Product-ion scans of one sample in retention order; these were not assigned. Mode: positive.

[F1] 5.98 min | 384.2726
strong (>30%): 162.9463 262.2502 384.2715
medium (5-30%): 118.9211 180.9554 184.0719 222.0185 266.1874 318.3188 375.2675
weak (<5%): 262.2768 264.2658 280.1669

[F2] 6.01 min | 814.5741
strong (>30%): 814.5704
medium (5-30%): 184.0717 673.5121 756.5514
weak (<5%): 125.0036 479.3251 673.5444 754.5381 756.5181 812.0014

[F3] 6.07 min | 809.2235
strong (>30%): 184.0741
medium (5-30%): 125.0008 185.0772 186.0786 806.5633
weak (<5%): 806.0107

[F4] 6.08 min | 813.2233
strong (>30%): 184.0739 185.0775 753.4783
medium (5-30%): 125.0000 186.0797 629.4930 810.4438

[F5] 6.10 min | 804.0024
strong (>30%): 184.0747 782.5720
medium (5-30%): 125.0007 185.0740 783.5438 783.5610
weak (<5%): 86.0986

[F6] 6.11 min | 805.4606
strong (>30%): 184.0742
medium (5-30%): 621.4874 622.4843 746.4808
weak (<5%): 125.0009 803.0400

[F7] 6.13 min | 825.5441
strong (>30%): 184.0750 825.5488
medium (5-30%): 185.0821 186.0785 766.5682
weak (<5%): 86.0997

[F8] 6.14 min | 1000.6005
strong (>30%): 806.5686 1000.6080
medium (5-30%): 184.0732

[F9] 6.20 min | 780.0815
strong (>30%): 184.0733 758.5580 758.5824 759.5702 760.5742
medium (5-30%): 185.0772 186.0773 721.4832
weak (<5%): 760.5449

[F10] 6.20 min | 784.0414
strong (>30%): 184.0741
medium (5-30%): 185.0766
weak (<5%): 125.0010 781.0826

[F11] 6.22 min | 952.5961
strong (>30%): 758.5666
medium (5-30%): 184.0738 952.5969

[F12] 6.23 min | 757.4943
strong (>30%): 184.0727
weak (<5%): 185.0755

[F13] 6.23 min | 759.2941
strong (>30%): 184.0736
medium (5-30%): 125.0004

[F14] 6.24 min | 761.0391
strong (>30%): 184.0737
medium (5-30%): 125.0004 185.0765 186.0780

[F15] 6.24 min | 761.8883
strong (>30%): 184.0734 185.0764 186.0777
medium (5-30%): 187.0806 759.1601
weak (<5%): 125.0002

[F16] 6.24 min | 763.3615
strong (>30%): 184.0731 185.0776 186.0767 761.5714
medium (5-30%): 187.0807 623.5032 761.6339
weak (<5%): 577.5114

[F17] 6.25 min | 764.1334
strong (>30%): 623.5012
weak (<5%): 184.0749

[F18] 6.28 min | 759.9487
strong (>30%): 184.0740
medium (5-30%): 125.0007 185.0768
weak (<5%): 757.1609

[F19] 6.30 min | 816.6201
strong (>30%): 184.0728 758.5651
medium (5-30%): 125.0003 504.3441 808.5791
weak (<5%): 505.3495 522.3527

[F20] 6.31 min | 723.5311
strong (>30%): 359.2562 360.2619 364.2601 365.2651 582.4946
medium (5-30%): 267.2908 285.2887 482.2778 483.2732 582.4764 582.5172 705.5008
weak (<5%): 118.0797 201.1643 266.2864 267.2090 268.2171 329.2622

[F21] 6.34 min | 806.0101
strong (>30%): 184.0732 747.5880 784.5953
medium (5-30%): 125.0049 504.3382 622.4872 747.5159 784.5703 785.5817 785.6148 786.5744

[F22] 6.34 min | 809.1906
strong (>30%): 184.0733
medium (5-30%): 125.0006
weak (<5%): 86.0989

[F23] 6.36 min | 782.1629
strong (>30%): 184.0733
medium (5-30%): 575.4988 576.4986 597.4962 599.5147 780.1020 780.5715
weak (<5%): 125.0024 502.3203

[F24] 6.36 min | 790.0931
strong (>30%): 184.0747 649.5228
medium (5-30%): 185.0717 186.0806

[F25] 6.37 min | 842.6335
strong (>30%): 784.5840
medium (5-30%): 184.0735
weak (<5%): 783.5009

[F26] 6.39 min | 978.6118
strong (>30%): 784.5828
medium (5-30%): 184.0738 978.6109

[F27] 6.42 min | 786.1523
strong (>30%): 184.0744
medium (5-30%): 125.0014 185.0769
weak (<5%): 783.0991

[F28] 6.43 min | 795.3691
strong (>30%): 184.0743 784.5780 785.5874 786.5925
medium (5-30%): 86.0986 185.0772 186.0791 602.5201 625.5081 653.5674 654.5370 654.5804 782.5728 787.5792 787.6097 788.5942
weak (<5%): 124.9996 278.8933

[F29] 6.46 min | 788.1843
strong (>30%): 184.0738 185.0764
medium (5-30%): 186.0781 773.5921
weak (<5%): 187.0799 786.6122

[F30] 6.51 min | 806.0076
strong (>30%): 184.0733
medium (5-30%): 125.0016 746.4848 784.5918
weak (<5%): 185.0758

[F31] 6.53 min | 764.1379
strong (>30%): 579.5363
medium (5-30%): 184.0707 185.0738 186.0797 570.5170 705.5067

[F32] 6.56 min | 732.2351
strong (>30%): 184.0737
weak (<5%): 125.0022 185.0789 713.5977

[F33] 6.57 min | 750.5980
strong (>30%): 364.2600 365.2639 385.2738 386.2760 387.2813 609.5203 750.5922
medium (5-30%): 184.0729 266.2824 267.2885 279.2663 366.2687 510.2898 608.5123 732.5245
weak (<5%): 363.2920 421.2900 748.1700

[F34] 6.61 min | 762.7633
strong (>30%): 184.0741 185.0765
medium (5-30%): 125.0010 186.0783 760.1740

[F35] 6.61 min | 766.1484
strong (>30%): 184.0741 185.0766 762.5878
medium (5-30%): 124.9997 186.0775 498.3437 579.5187 580.5283 625.5073 625.5263
weak (<5%): 126.0042 166.0636 578.5173

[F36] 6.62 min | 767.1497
strong (>30%): 184.0732 625.5143
medium (5-30%): 125.0026 341.3028 626.5113 626.5338
weak (<5%): 197.1240

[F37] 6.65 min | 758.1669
strong (>30%): 184.0731
weak (<5%): 125.0002 739.6024

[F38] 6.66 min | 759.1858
strong (>30%): 184.0733
medium (5-30%): 185.0765
weak (<5%): 125.0007

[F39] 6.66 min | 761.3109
strong (>30%): 184.0738
medium (5-30%): 125.0007

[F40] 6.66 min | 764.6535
strong (>30%): 184.0730 579.5315
medium (5-30%): 185.0761 186.0776 187.0810 623.5182

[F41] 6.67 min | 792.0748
strong (>30%): 184.0737
medium (5-30%): 504.3465 596.5414 792.0824

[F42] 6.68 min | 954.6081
strong (>30%): 760.5828
medium (5-30%): 184.0730 954.6099

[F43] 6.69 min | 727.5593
strong (>30%): 586.5245
medium (5-30%): 361.2726 362.2782 363.2799 364.2709 365.2695 366.2654 367.2677 584.5071 585.5118
weak (<5%): 203.1807 361.2868 440.3023 486.2920 584.6884 585.5385 709.5261

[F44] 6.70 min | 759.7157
strong (>30%): 184.0736
medium (5-30%): 185.0764
weak (<5%): 186.0778

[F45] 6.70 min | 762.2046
strong (>30%): 184.0736
medium (5-30%): 125.0009 185.0762

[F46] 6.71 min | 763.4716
strong (>30%): 184.0741 185.0765
medium (5-30%): 186.0788
weak (<5%): 124.9995 385.2708 386.2795

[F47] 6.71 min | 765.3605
strong (>30%): 579.5323 580.5345
medium (5-30%): 184.0746 185.0861 186.0843 624.5132
weak (<5%): 253.2520

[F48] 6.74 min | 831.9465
strong (>30%): 184.0736 810.5986 811.6019
medium (5-30%): 185.0749 186.0757

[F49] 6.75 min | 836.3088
strong (>30%): 184.0733
medium (5-30%): 185.0769
weak (<5%): 125.0005 833.9506

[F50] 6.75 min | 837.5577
strong (>30%): 184.0733
medium (5-30%): 185.0768 186.0781
weak (<5%): 125.0012

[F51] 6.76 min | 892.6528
strong (>30%): 834.6033
medium (5-30%): 184.0720 526.3187 608.3154 832.5875
weak (<5%): 506.3349 892.6655

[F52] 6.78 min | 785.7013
strong (>30%): 184.0729
medium (5-30%): 185.0766
weak (<5%): 186.0768

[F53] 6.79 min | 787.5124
strong (>30%): 184.0738
medium (5-30%): 125.0005 185.0763 785.1047

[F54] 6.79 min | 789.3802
strong (>30%): 184.0741 185.0767
medium (5-30%): 125.0004 186.0772 787.6007
weak (<5%): 86.0981

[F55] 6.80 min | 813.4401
strong (>30%): 184.0734
medium (5-30%): 125.0003 185.0767 186.0770 810.5936

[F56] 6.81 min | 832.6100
strong (>30%): 649.5150 773.5045
medium (5-30%): 184.0724 627.5353 829.9812
weak (<5%): 146.9820

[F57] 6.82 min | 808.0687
strong (>30%): 184.0738 185.0772
medium (5-30%): 125.0024 186.0806 786.5985 788.5985
weak (<5%): 787.6265

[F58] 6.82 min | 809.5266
strong (>30%): 184.0737
medium (5-30%): 626.5201 750.5167 791.6423
weak (<5%): 604.5380

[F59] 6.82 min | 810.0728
strong (>30%): 184.0738
weak (<5%): 125.0011

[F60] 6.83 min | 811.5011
strong (>30%): 184.0744
medium (5-30%): 185.0771 809.0306
weak (<5%): 125.0009

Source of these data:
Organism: Homo sapiens
Method: QTOF positive mode
Material: plasma
Data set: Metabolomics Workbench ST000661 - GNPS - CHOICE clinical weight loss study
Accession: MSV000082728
